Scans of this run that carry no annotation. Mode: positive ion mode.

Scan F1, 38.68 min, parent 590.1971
573.543 100
572.784 61
571.661 41
530.507 24
529.652 14
239.189 14
531.593 12
389.231 11
543.650 9
374.281 8
449.704 8
562.438 7
476.486 7
207.162 6
537.505 6
546.889 6
447.230 6
514.679 6
364.370 5
397.289 5
449.057 5
319.379 5
391.405 5
465.373 5
180.053 5
508.426 5
249.215 4
555.552 4
517.530 4
342.047 4
376.445 4
475.417 4
177.195 4
503.676 3
275.168 3
558.672 3

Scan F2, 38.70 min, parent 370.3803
352.358 100
325.331 8
149.045 6
195.036 4
106.086 4
324.329 4
142.123 4
277.028 3
300.063 3
128.107 3
282.051 3
340.359 2

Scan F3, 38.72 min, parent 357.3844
312.326 100
339.343 68
212.235 67
159.808 57
298.031 54
308.306 46

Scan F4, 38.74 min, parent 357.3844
312.380 100
339.278 18
265.211 8
340.842 6
340.210 5
149.071 5
347.773 4
239.203 4
129.014 4
231.286 4
283.313 3
113.106 3
165.007 3
115.082 3
313.322 2

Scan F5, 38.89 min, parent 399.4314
299.144 100
255.154 83
381.340 27
273.128 19
128.997 18
199.110 17
382.303 11
339.160 7
300.189 5
111.027 4
297.277 4
324.815 4
101.062 3
225.127 3
269.233 3
315.208 3
287.270 3
356.017 3
341.204 2
243.116 2
283.330 2
241.189 2
354.272 2
163.110 2
343.285 2

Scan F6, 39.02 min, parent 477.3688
459.440 100
460.409 56
432.454 38
419.484 23
431.276 13
435.525 12
417.385 12
421.445 11
102.080 9
418.696 9
461.331 8
436.340 8
377.729 7
441.385 7
449.470 6
403.249 6
323.356 6
163.036 6
319.110 5
433.371 5
275.233 5
305.282 5
123.007 5
383.202 5
404.369 5
222.894 5
332.291 4
416.421 4
355.435 4
277.094 4
307.130 4
388.313 4
367.356 3
289.230 3
140.093 3
442.527 3

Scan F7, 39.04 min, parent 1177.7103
886.742 100
885.773 41
884.839 14
1159.885 4

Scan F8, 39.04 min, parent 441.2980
441.296 100
315.155 10
189.123 4
398.184 4
127.059 4
407.732 4
269.746 3

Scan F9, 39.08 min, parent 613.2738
595.508 100
596.451 66
358.184 29
356.239 19
555.477 18
569.383 17
553.333 16
594.633 16
539.181 14
527.209 12
393.293 12
355.167 12
371.254 10
293.213 10
438.706 9
528.469 9
375.276 9
520.577 8
373.332 8
421.338 8
300.064 8
581.405 7
482.189 7
516.154 7
343.412 6
192.997 6
499.439 6
349.187 6
340.225 6
523.623 6
536.954 6
495.401 6
557.535 6
412.502 6
584.596 5
556.364 5

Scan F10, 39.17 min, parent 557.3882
540.595 100
539.701 97
549.159 64
538.701 47
499.536 45
253.212 23
501.458 22
527.277 21
462.960 20
512.285 18
496.751 12
472.666 11
443.306 11
436.862 11
324.728 11
440.004 9
451.427 9
275.069 9
237.195 9
400.353 8
429.425 8
481.482 8
257.243 8
484.585 8
385.173 8
529.221 8
121.143 7
526.355 7
272.203 7
217.195 6
320.359 6
284.275 6
385.853 6
434.436 6
192.165 6
493.515 6

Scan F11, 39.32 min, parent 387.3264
201.062 100
370.410 45
369.375 28
352.380 28
331.203 19
219.122 14
173.105 8
351.299 4
285.229 3
177.026 3
111.081 2

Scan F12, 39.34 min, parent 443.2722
387.196 100
425.267 17
388.250 15
331.261 12
426.381 11
407.425 11
385.398 8
383.346 8
217.173 7
398.331 4
369.268 3
142.991 3
362.324 3
295.281 2
358.112 2

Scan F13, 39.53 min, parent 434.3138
416.497 100
417.364 92
376.451 61
425.410 54
294.221 48
293.167 40
323.067 37
324.987 35
127.105 34
392.370 33
276.268 31
308.314 30
290.193 27
398.341 27
307.307 25
415.677 23
289.254 23
141.142 23
350.379 22
321.088 21
389.389 20
404.499 17
275.232 16
369.450 16
349.113 16
178.094 14
149.010 14
377.427 14
330.112 14
375.300 13
302.223 13
374.225 12
291.781 12
167.125 12
181.138 11
344.130 11

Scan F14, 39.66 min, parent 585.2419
568.452 100
567.638 89
211.198 29
566.808 20
340.105 14
525.301 12
527.557 12
549.285 11
475.195 11
389.755 9
499.565 8
576.867 7
396.344 7
427.340 7
479.464 5
372.175 5
533.475 5
405.374 4
552.599 4
429.357 4
158.994 4
413.480 4
557.588 4
312.238 4
325.323 4
459.422 3
472.659 3
354.660 3
485.195 3
514.411 3
467.655 3
131.004 3
511.308 3
184.972 3
203.246 3
553.920 3

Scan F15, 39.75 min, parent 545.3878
527.619 100
526.760 42
499.571 37
528.485 32
485.394 31
489.439 30
487.492 24
500.393 22
460.284 21
415.337 18
262.119 16
341.263 13
483.587 12
387.184 12
398.430 11
351.353 10
440.283 10
516.506 10
333.209 9
377.383 9
400.419 9
432.395 9
511.100 9
295.266 8
414.405 8
498.482 8
469.574 7
323.724 7
533.411 7
426.762 7
379.463 7
260.197 7
518.846 7
221.229 7
253.184 6
154.141 6

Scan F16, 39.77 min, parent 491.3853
473.525 100
431.371 30
270.265 24
483.060 23
474.520 20
351.336 16
455.522 13
371.336 10
336.256 8
263.327 7
403.476 6
435.503 6
447.414 5
133.120 5
140.091 5
283.355 5
387.451 5
205.239 5
335.398 4
406.400 4
392.324 4
449.700 4
193.164 4
177.081 4
164.080 4
241.095 4
250.032 4
269.326 3
349.403 3
137.113 3
434.526 3
400.227 3
379.424 3
322.309 3
373.447 2
261.241 2

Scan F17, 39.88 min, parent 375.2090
375.209 100
319.146 75
263.084 18

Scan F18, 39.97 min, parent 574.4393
518.458 100
313.271 82
557.596 80
556.299 69
538.583 39
312.374 34
517.157 32
461.452 29
462.482 28
487.464 26
235.287 26
515.435 25
512.950 25
454.372 24
499.588 16
514.300 16
469.555 16
314.252 13
566.530 12
473.423 12
489.720 11
311.257 11
485.447 10
357.404 10
285.314 9
427.452 9
383.258 9
500.506 9
349.414 9
511.690 9
265.287 9
413.180 8
393.442 8
149.076 8
440.136 8
546.567 8

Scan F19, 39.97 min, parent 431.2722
375.209 100
319.147 15
431.270 12
98.984 11
149.024 5
208.954 4
311.295 3
210.951 2

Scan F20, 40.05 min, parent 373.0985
357.068 100
287.008 49
268.996 15
285.010 12
283.264 8
286.012 6
246.961 4
128.953 4
238.727 3
343.797 3
123.039 3
219.099 3
218.146 3
320.179 2

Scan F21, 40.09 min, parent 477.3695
459.377 100
460.423 65
432.482 32
417.479 22
468.852 11
441.506 10
419.364 10
361.306 7
442.403 7
431.347 6
448.045 6
102.117 6
435.030 6
461.304 5
329.379 5
375.363 5
418.516 4
391.837 4
415.957 4
305.229 4
357.282 4
332.280 4
151.089 4
307.376 4
401.287 4
362.290 4
457.832 3
439.121 3
317.295 3
376.323 3
240.167 3
379.438 3
233.237 3
149.120 3
123.068 3
164.980 3

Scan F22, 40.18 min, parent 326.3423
250.967 100
308.228 58
309.303 25
317.298 21
266.197 15
267.175 13
183.097 12
132.099 11
198.057 10
253.141 10
144.871 8
285.108 8
114.092 7
237.213 6
127.170 6
214.196 5
202.039 5
208.252 5
135.034 4
120.932 4
134.114 4
291.187 3
129.014 3
269.025 3

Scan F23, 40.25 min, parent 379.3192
361.398 100
343.415 14
225.093 14
321.311 13
309.315 11
362.366 10
239.284 8
165.142 8
151.111 7
179.144 7
319.345 7
183.166 7
323.388 7
250.147 7
221.226 7
295.311 7
267.321 6
123.141 5
324.219 5
263.117 5
211.236 5
347.404 4
109.081 4
371.023 4
169.116 4
94.903 4
113.017 4
167.149 4
83.089 4
125.139 4
133.126 3
141.065 3
245.162 3
249.265 3
195.145 3
317.386 3

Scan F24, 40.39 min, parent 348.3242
330.312 100
86.036 94
151.162 92
192.899 75
288.153 61
137.080 52
331.301 49
140.116 45
267.305 43
132.964 39
302.375 35
161.210 28
149.101 26
231.188 26
245.207 25
252.292 24
110.982 24
168.181 17

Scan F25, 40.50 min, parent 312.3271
295.262 100
226.266 51
252.133 48
168.091 45
87.057 45
267.130 41
118.136 37
238.173 27
136.094 25
167.091 25
227.049 25
210.252 24
212.255 24
152.145 24
209.065 23
162.080 22
135.125 20
191.054 19
183.160 18
144.896 18
121.058 18
284.352 17
234.245 16
184.013 14
257.097 14
253.145 12
131.069 12
224.114 12
256.268 11
277.286 11
153.070 9
297.316 9
166.168 5
192.199 5
213.254 5
220.185 3

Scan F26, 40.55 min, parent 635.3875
579.378 100
457.275 32
513.348 11
523.376 8
401.198 7
617.522 4
618.484 3

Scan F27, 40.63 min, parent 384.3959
366.410 100
367.359 19
323.352 11
310.322 4
171.109 4
175.116 3
311.253 3
348.350 3
324.284 3
342.357 3
271.324 3

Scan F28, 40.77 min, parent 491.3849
473.509 100
431.438 19
433.414 14
474.503 11
351.400 9
482.896 7
436.163 5
401.805 5
459.519 5
343.349 5
455.480 4
414.371 3
457.456 3
417.481 3
435.501 3
463.726 3
333.289 3
267.198 3
235.257 3
227.257 2
346.275 2
407.140 2
321.398 2
270.219 2
352.258 2
179.109 2
489.388 2
432.378 2

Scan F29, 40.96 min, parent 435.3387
417.464 100
141.055 37
127.100 32
290.268 30
277.292 27
377.390 26
295.267 25
276.265 24
128.072 23
294.202 20
291.325 19
323.027 19
309.357 19
375.385 14
416.792 12
320.951 9
308.300 9
379.220 8
123.163 8
211.186 7
275.217 7
393.392 7
222.896 6
165.153 6
111.077 5
219.268 5
143.075 5
100.080 5
274.345 4
394.329 4
137.124 4
418.410 4
407.493 3
425.921 3
178.947 3
292.318 3

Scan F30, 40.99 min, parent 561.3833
543.697 100
503.483 43
544.540 39
542.675 28
501.428 20
473.485 19
516.458 16
476.364 16
525.613 15
422.273 14
547.506 14
514.726 13
427.350 13
515.704 13
553.382 12
419.470 12
460.224 11
463.916 11
429.427 10
502.171 9
511.470 9
313.293 8
430.335 8
532.003 8
307.277 8
459.367 8
183.099 7
519.686 7
526.703 7
493.327 7
475.747 6
297.360 6
398.492 6
529.629 6
361.360 6
477.076 6

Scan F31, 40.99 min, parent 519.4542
519.453 100
407.328 14
406.325 10
364.327 5
365.330 4
504.430 4
224.980 3
447.408 2
405.320 2
252.202 1
363.324 1
251.198 1
517.256 1

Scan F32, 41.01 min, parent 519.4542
407.421 100
406.398 90
501.538 27
519.458 25
364.406 10
405.382 10
434.486 5
408.363 4
361.376 4
391.388 3
443.486 3
502.483 2
253.196 2
484.436 2
497.726 2
357.368 2
419.443 2

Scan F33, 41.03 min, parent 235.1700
118.118 100
217.254 30
179.140 22
193.114 11
177.149 7
123.075 5
189.217 5
175.063 3
218.086 3
161.201 3
137.083 2

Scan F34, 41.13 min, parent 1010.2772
636.370 100
654.364 91
340.077 20
992.671 11
993.455 6
950.626 5
991.950 3
653.218 3
876.296 3
724.371 2
604.212 2
952.702 2
661.132 2

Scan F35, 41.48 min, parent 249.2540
132.092 100
118.122 26
231.204 10
176.194 4
207.090 3
161.162 3
232.232 3
203.168 3
205.135 2
119.086 2

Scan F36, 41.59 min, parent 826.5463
741.536 100
808.577 97
739.507 64
183.975 40
793.016 23
466.919 22
767.756 20
766.611 18
627.621 17
365.163 16
243.164 14
744.564 14
638.621 14
347.235 13
599.386 12
354.422 12
790.915 10
770.634 10
811.730 10
630.770 9
450.432 9
336.281 9
522.380 8
540.382 8
768.746 7
447.478 7
533.408 7
742.270 7
783.306 7
301.206 7
641.302 7
759.180 6
334.337 6
528.609 6
527.774 6
707.769 6

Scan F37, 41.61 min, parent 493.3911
475.462 100
349.386 67
433.402 21
435.413 8
448.322 6
476.327 6
457.480 5
181.018 5
123.162 5
351.201 5
118.133 4
434.291 4
271.201 4
263.220 4
283.309 3
449.210 3
485.531 3
393.432 3
350.288 3
392.267 3
403.246 3
143.053 3
330.267 2
253.260 2
362.337 2
197.152 2
411.501 2
418.682 2
223.101 2
270.185 2
139.047 2

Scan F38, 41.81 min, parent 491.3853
473.440 100
431.343 25
433.496 12
474.507 11
483.019 9
434.849 9
463.503 8
123.029 8
432.434 7
444.670 6
270.209 6
447.546 6
469.061 6
445.466 5
330.338 5
407.439 5
116.022 5
417.486 5
361.366 4
456.277 4
446.337 4
413.214 4
329.310 4
264.054 4
364.359 3
153.116 3
257.243 3
215.123 3
346.835 3
399.382 3
459.511 3
328.194 3
402.861 3
379.443 3
455.542 3
479.227 3

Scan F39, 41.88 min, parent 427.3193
269.215 100
409.430 44
217.161 41
410.475 26
315.322 23
129.039 12
287.318 11
185.159 9
367.283 8
141.075 6
343.220 6
259.224 5
297.320 5
203.136 5
383.154 5
111.059 4
139.055 4
189.109 4
301.371 4
239.186 4
371.785 3
369.269 3
391.410 3
369.948 3
246.084 3
278.859 3
381.389 3
237.099 2
225.140 2

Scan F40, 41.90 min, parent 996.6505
978.812 100
492.704 23
880.898 20
811.603 20
491.312 16
875.900 13
854.578 11
666.852 11
911.908 11
833.777 11
718.659 9
684.356 9
853.853 8
909.750 8
816.796 8
834.689 8
394.269 7
824.860 6
569.405 4
907.944 4
740.858 4
654.721 4
665.651 4
842.897 4
979.554 3
933.782 3
742.878 3
236.163 2
958.694 2
636.120 2
329.332 2

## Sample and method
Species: Homo sapiens
Mass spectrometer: LTQ Orbitrap Velos
Preparation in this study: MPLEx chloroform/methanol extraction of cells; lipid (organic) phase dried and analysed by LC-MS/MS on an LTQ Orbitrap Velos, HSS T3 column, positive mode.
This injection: time: 24 h; method: lipidomics LC-MS/MS, positive mode, HSS T3, LTQ Orbitrap Velos; treatment: mock infection (no virus); material: primary lung fibroblasts
Title: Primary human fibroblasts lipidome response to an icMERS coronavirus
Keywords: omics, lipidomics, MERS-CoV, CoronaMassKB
